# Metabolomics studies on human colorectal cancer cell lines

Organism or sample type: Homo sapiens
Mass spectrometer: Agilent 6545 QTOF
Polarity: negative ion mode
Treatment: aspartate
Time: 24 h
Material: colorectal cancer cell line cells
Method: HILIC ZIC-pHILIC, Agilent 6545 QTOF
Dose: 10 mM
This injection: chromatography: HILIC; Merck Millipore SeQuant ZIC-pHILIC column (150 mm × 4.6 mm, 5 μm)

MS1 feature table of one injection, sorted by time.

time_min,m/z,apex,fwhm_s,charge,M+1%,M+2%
4.53,344.207,4.1e3,3,-,-,-
4.53,273.132,3.9e3,11,-,-,-
4.53,199.007,3.9e3,5,-,-,-
4.53,200.146,3.7e3,3,-,-,-
4.53,388.196,3.5e3,3,-,-,-
4.53,402.213,3.4e3,4,-,-,-
4.53,347.170,3.2e3,20,-,-,-
4.53,313.164,2.8e3,3,-,-,-
4.53,786.398,2.7e3,3,-,-,-
4.53,374.216,2.7e3,3,-,-,-
4.53,255.156,2.3e3,5,-,-,-
4.53,416.112,2.2e3,9,-,-,-
4.55,495.236,4.0e3,5,-,-,-
4.57,267.179,2.4e3,42,-,-,-
4.58,560.899,6.9e3,6,-,-,-
4.58,603.986,2.4e3,5,-,-,-
4.59,845.567,2.5e3,7,-,-,-
4.60,265.148,2.8e3,15,-,-,-
4.60,144.045,2.7e3,70,-,-,-
4.63,544.991,2.8e3,10,-,-,-
4.63,833.552,2.2e3,7,-,-,-
4.66,120.053,6.6e3,6,-,-,-
4.68,293.196,3.9e3,22,-,-,-
4.68,244.156,2.7e3,8,-,-,-
4.68,843.556,2.5e3,37,-,-,-
4.69,791.543,3.0e3,34,-,-,-
4.69,225.111,2.4e3,7,-,-,-
4.72,122.898,5.6e3,84,-,-,-
4.73,904.551,2.5e3,49,-,-,-
4.75,847.639,3.9e3,10,-,-,-
4.75,169.098,3.2e3,61,-,-,-
4.75,772.524,2.2e3,39,-,-,-
4.77,842.559,4.1e3,7,-,-,-
4.77,785.540,2.9e3,72,-,-,-
4.77,700.557,2.9e3,7,-,-,-
4.77,762.542,2.4e3,7,-,-,-
4.78,845.592,2.2e3,15,-,-,-
4.79,311.189,2.6e3,8,-,-,-
4.81,122.912,2.8e3,102,-,-,-
4.82,807.561,2.1e3,13,-,-,-
